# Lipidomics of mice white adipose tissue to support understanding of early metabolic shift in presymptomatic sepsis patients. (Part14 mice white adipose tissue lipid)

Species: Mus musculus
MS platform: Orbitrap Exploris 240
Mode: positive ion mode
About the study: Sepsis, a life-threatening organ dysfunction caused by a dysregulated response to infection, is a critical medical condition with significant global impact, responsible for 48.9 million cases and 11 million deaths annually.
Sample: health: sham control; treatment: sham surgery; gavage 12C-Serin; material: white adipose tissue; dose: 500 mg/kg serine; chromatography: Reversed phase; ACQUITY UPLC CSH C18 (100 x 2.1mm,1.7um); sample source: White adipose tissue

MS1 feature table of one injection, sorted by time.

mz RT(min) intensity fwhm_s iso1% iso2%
1141.366 14.32 2.4e5 3 - -
721.595 14.33 1.1e6 4 47 -
1143.384 14.33 6.4e5 3 89 54
716.640 14.33 6.1e5 5 48 -
1142.383 14.33 5.2e5 3 - -
682.636 14.33 2.9e5 4 - -
669.586 14.33 2.8e5 9 - -
778.589 14.33 2.7e5 9 - -
605.550 14.33 2.2e5 4 - -
760.222 14.33 2.1e5 17 - -
696.649 14.33 2.0e5 7 - -
1387.287 14.33 1.7e5 16 - -
758.688 14.33 1.6e5 3 - -
327.201 14.33 1.5e5 15 - -
955.759 14.33 1.4e5 5 - -
661.518 14.34 7.7e5 4 38 -
673.537 14.34 2.6e5 9 29 -
708.650 14.34 2.3e5 3 - -
758.629 14.34 1.9e5 4 - -
774.566 14.34 1.8e5 7 - -
772.703 14.34 1.8e5 5 - -
1443.258 14.34 1.6e5 7 - -
725.647 14.34 1.5e5 8 - -
522.204 14.34 1.3e5 46 - -
1131.295 14.35 8.2e5 3 105 72
1130.294 14.35 7.0e5 3 - -
687.534 14.35 5.5e5 3 42 -
1187.359 14.35 3.5e5 3 106 -
1186.358 14.35 2.6e5 3 - -
770.627 14.35 2.1e5 3 - -
758.384 14.37 2.0e5 3 - -
1479.243 14.37 1.2e5 17 - -
722.628 14.38 7.0e5 5 48 -
774.357 14.38 5.2e5 4 37 17
784.667 14.38 1.6e5 12 - -
580.603 14.38 1.4e5 3 - -
699.554 14.39 1.2e6 5 48 13
715.527 14.39 7.4e5 5 47 22
736.645 14.39 7.2e5 5 43 13
772.274 14.39 4.0e5 5 75 49
630.619 14.41 1.1e6 4 47 -
686.585 14.41 4.0e5 4 48 -
707.704 14.41 2.6e5 4 55 -
902.742 14.42 3.9e5 8 56 29
892.245 14.42 2.3e5 4 75 78
958.806 14.42 1.9e5 5 61 -
762.661 14.43 4.9e5 5 51 -
748.645 14.43 4.7e5 3 42 -
697.574 14.43 2.4e5 3 - -
622.614 14.44 1.4e6 4 52 -
934.345 14.44 1.2e6 4 85 72
776.677 14.44 1.0e6 5 53 15
644.596 14.44 8.9e5 5 45 -
725.569 14.44 8.2e5 5 49 -
695.703 14.44 6.0e5 4 46 -
741.543 14.44 5.5e5 5 54 23
604.603 14.44 5.4e5 3 44 -
692.619 14.44 3.7e5 4 53 -
632.632 14.44 2.4e5 5 - -
705.723 14.44 1.9e5 3 - -
713.549 14.44 1.3e5 3 - -
687.534 14.44 1.2e5 3 - -
1267.261 14.45 8.7e5 15 - -
1270.258 14.45 4.7e5 18 53 -
1206.294 14.45 4.3e5 5 119 -
606.617 14.45 2.4e5 3 - -
1263.356 14.45 2.4e5 4 103 74
1262.355 14.45 1.8e5 4 - -
891.704 14.46 3.6e5 17 62 -
907.260 14.46 2.9e5 4 80 -
906.260 14.46 2.8e5 3 - -
759.226 14.46 2.1e5 24 - -
984.823 14.46 2.0e5 7 - -
744.453 14.46 1.8e5 7 - -
679.708 14.46 1.7e5 3 - -
923.675 14.46 1.6e5 7 - -
487.393 14.46 1.5e5 4 - -
304.896 14.46 1.3e5 40 - -
587.548 14.46 1.3e5 12 - -
665.499 14.46 1.3e5 24 61 -
701.408 14.46 1.2e5 15 - -
745.549 14.46 1.2e5 7 - -
408.368 14.46 1.2e5 14 - -
1410.415 14.47 1.4e6 4 115 -
928.758 14.47 1.0e6 6 60 25
1058.275 14.47 9.9e5 4 58 34
1057.277 14.47 9.3e5 5 - -
1056.276 14.47 7.9e5 4 - -
1409.408 14.47 6.8e5 4 - -
933.715 14.47 5.7e5 6 70 29
1369.166 14.47 4.3e5 3 94 79
1369.603 14.47 4.2e5 3 - -
1389.310 14.47 3.3e5 3 101 -
1371.601 14.47 3.3e5 3 - -
1395.396 14.47 3.0e5 3 - -
1368.603 14.47 3.0e5 3 - -
949.689 14.47 2.9e5 7 72 41
1368.164 14.47 2.8e5 3 - -
1369.559 14.47 2.8e5 3 - -
1371.212 14.47 2.6e5 3 - -
